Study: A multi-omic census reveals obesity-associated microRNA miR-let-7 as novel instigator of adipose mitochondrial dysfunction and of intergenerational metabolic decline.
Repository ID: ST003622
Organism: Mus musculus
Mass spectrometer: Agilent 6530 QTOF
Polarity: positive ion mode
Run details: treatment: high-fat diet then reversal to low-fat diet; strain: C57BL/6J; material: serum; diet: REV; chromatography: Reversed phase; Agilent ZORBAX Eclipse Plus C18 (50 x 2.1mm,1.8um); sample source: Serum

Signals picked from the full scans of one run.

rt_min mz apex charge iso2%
0.87 180.895 3.9e3 - -
0.88 259.064 3.8e3 - -
0.88 452.845 2.8e3 - -
0.88 536.971 1.8e3 - -
0.88 724.794 1.8e3 - -
0.88 604.959 1.7e3 - -
0.88 866.740 1.0e3 - -
0.88 882.856 8.2e2 - -
0.89 378.900 4.2e3 - -
0.89 980.768 3.8e3 - -
0.89 446.889 3.5e3 - -
0.89 106.951 3.3e3 - -
0.89 1048.754 3.1e3 - -
0.89 310.913 2.7e3 - -
0.89 531.011 2.5e3 - -
0.89 463.025 1.8e3 - -
0.89 666.984 1.7e3 - -
0.89 792.796 1.4e3 - -
0.89 544.897 1.0e3 - -
0.89 896.791 2.3e3 - -
0.89 598.998 2.1e3 - -
0.89 322.887 1.9e3 - -
0.89 192.079 1.3e3 - -
0.89 122.926 8.9e2 - -
0.90 546.832 3.2e3 - -
0.90 354.896 2.9e3 - -
0.90 426.842 2.6e3 - -
0.90 234.897 2.0e3 - -
0.90 286.907 1.7e3 - -
0.90 284.910 4.1e3 - -
0.90 478.846 3.6e3 - -
0.90 344.867 2.5e3 - -
0.90 468.816 2.4e3 - -
0.90 480.843 2.3e3 - -
0.90 148.936 2.3e3 - -
0.90 536.800 2.1e3 - -
0.90 538.799 2.0e3 - -
0.90 427.153 1.2e3 - -
0.90 353.129 8.4e2 - -
0.91 274.884 3.4e3 - -
0.91 402.826 3.1e3 - -
0.91 400.827 2.6e3 - -
0.91 334.838 2.5e3 - -
0.91 332.840 2.4e3 - -
0.91 458.784 2.0e3 - -
0.91 596.756 1.6e3 - -
0.91 207.050 1.5e3 - -
0.91 588.725 1.1e3 - -
0.92 264.853 2.8e3 - -
0.92 152.069 1.8e3 - -
0.92 518.741 1.8e3 - -
0.92 450.753 1.7e3 - -
0.92 460.783 1.7e3 - -
0.92 382.766 1.7e3 - -
0.92 394.791 1.6e3 - -
0.92 576.699 1.2e3 - -
0.92 566.668 1.1e3 - -
0.92 150.934 1.1e3 - -
0.92 380.769 1.1e3 - -
0.92 634.657 1.0e3 - -
0.92 350.815 9.8e2 - -
0.92 120.003 7.1e2 - -
0.92 211.142 4.1e3 - -
0.92 266.850 2.8e3 - -
0.92 324.808 2.1e3 - -
0.92 322.810 1.6e3 - -
0.92 508.713 1.5e3 - -
0.92 452.750 1.3e3 - -
0.92 440.725 1.2e3 - -
0.92 384.765 1.2e3 - -
0.92 510.710 1.2e3 - -
0.92 578.697 1.1e3 - -
0.92 448.758 1.1e3 - -
0.92 568.671 1.0e3 - -
0.92 268.847 8.9e2 - -
0.92 626.624 8.4e2 - -
0.92 762.601 7.9e2 - -
0.92 810.531 7.6e2 - -
0.92 570.668 7.4e2 - -
0.92 512.705 7.2e2 - -
0.92 750.581 7.2e2 - -
0.93 392.795 2.2e3 - -
0.93 258.817 1.0e3 - -
0.93 408.770 7.5e2 - -
0.93 348.080 3.7e3 1 -
0.93 189.160 2.9e3 - -
0.93 235.056 1.3e3 - -
0.93 213.075 9.1e2 - -
0.94 232.896 1.9e3 - -
0.94 466.731 9.7e2 - -
0.94 410.859 8.9e2 - -
0.94 427.089 8.7e2 - -
0.94 113.021 4.0e3 - -
0.95 150.009 8.4e2 - -
0.95 308.954 7.5e2 - -
0.95 138.907 3.2e3 - -
0.95 88.077 2.2e3 - -
0.95 312.782 1.5e3 - -
0.95 164.029 1.5e3 - -
0.95 844.592 1.5e3 - -
0.95 285.904 1.5e3 - -
0.95 60.081 1.3e3 - -
0.95 670.719 1.2e3 - -
0.95 330.752 1.1e3 - -
0.95 492.649 1.0e3 - -
0.95 185.959 8.8e2 - -
0.95 463.774 7.5e2 - -
0.95 800.415 7.2e2 - -
0.95 796.422 6.9e2 - -
0.96 376.929 4.2e3 - -
0.96 258.111 3.9e3 - -
0.96 494.843 3.9e3 - -
0.96 254.824 3.7e3 - -
0.96 263.010 3.4e3 - -
0.96 372.739 2.9e3 - -
0.96 98.920 2.6e3 - -
0.96 314.780 2.3e3 - -
0.96 140.903 2.3e3 - -
0.96 102.055 2.2e3 - -
0.96 430.698 2.2e3 - -
0.96 432.694 2.1e3 - -
0.96 490.651 1.7e3 - -
0.96 488.655 1.5e3 - -
0.96 200.860 1.5e3 - -
0.96 370.739 1.3e3 - -
0.96 388.713 1.3e3 - -
0.96 343.863 1.3e3 - -
0.96 316.779 1.3e3 - -
0.96 446.669 1.3e3 - -
0.96 846.586 1.2e3 - -
0.96 151.047 1.2e3 - -
0.96 448.668 1.1e3 - -
0.96 434.695 1.1e3 - -
0.96 510.817 1.1e3 - -
0.96 512.817 1.1e3 - -
0.96 390.710 1.1e3 - -
0.96 506.626 1.0e3 - -
0.96 428.696 1.0e3 - -
0.96 668.724 9.9e2 - -
0.96 461.776 9.4e2 - -
0.96 504.629 9.1e2 - -
0.96 782.439 9.1e2 - -
0.96 672.707 8.7e2 - -
0.96 334.945 8.7e2 - -
0.96 70.065 8.6e2 - -
0.96 904.548 8.3e2 - -
0.96 622.545 8.2e2 - -
0.96 788.626 7.7e2 - -
0.96 786.633 7.5e2 - -
0.96 906.533 7.1e2 - -
0.96 902.554 7.1e2 - -
0.96 206.060 7.0e2 - -
0.96 726.671 6.7e2 - -
0.97 378.926 3.9e3 - -
0.97 177.134 3.4e3 - -
0.97 127.039 2.7e3 - -
0.97 492.845 2.6e3 - -
0.97 258.820 2.2e3 - -
0.97 374.736 2.1e3 - -
0.97 97.028 2.0e3 - -
0.97 214.057 2.0e3 - -
0.97 214.837 1.3e3 - -
0.97 548.613 1.2e3 - -
0.97 272.793 1.0e3 - -
0.97 287.901 9.9e2 - -
0.97 69.034 8.6e2 - -
0.97 441.075 8.5e2 - -
0.97 292.198 4.0e3 - -
0.97 245.075 3.3e3 - -
0.97 320.130 3.2e3 - -
0.97 496.839 2.8e3 - -
0.97 85.030 2.4e3 - -
0.97 159.075 2.0e3 - -
0.97 167.074 1.8e3 - -
0.97 220.063 1.4e3 - -
0.97 74.060 1.3e3 - -
0.97 134.117 1.2e3 - -
0.97 408.010 1.2e3 - -
0.97 227.945 1.1e3 - -
0.97 350.050 8.9e2 - -
0.97 114.893 7.8e2 - -
0.97 606.568 7.6e2 - -
0.97 668.715 7.2e2 - -
0.98 137.070 3.2e3 - -
0.98 550.609 9.8e2 - -
0.98 508.821 8.1e2 - -
0.98 922.516 7.1e2 - -
0.98 380.921 1.6e3 - -
0.98 263.079 1.5e3 - -
0.98 316.775 1.3e3 - -
0.98 212.840 1.2e3 - -
0.98 102.089 9.7e2 - -
0.98 612.761 9.2e2 - -
0.98 780.444 8.5e2 - -
0.98 920.519 8.0e2 - -
0.98 386.720 7.8e2 - -
0.98 323.216 7.6e2 - -
0.99 103.040 1.5e3 - -
0.99 76.076 1.4e3 - -
0.99 272.795 1.3e3 - -
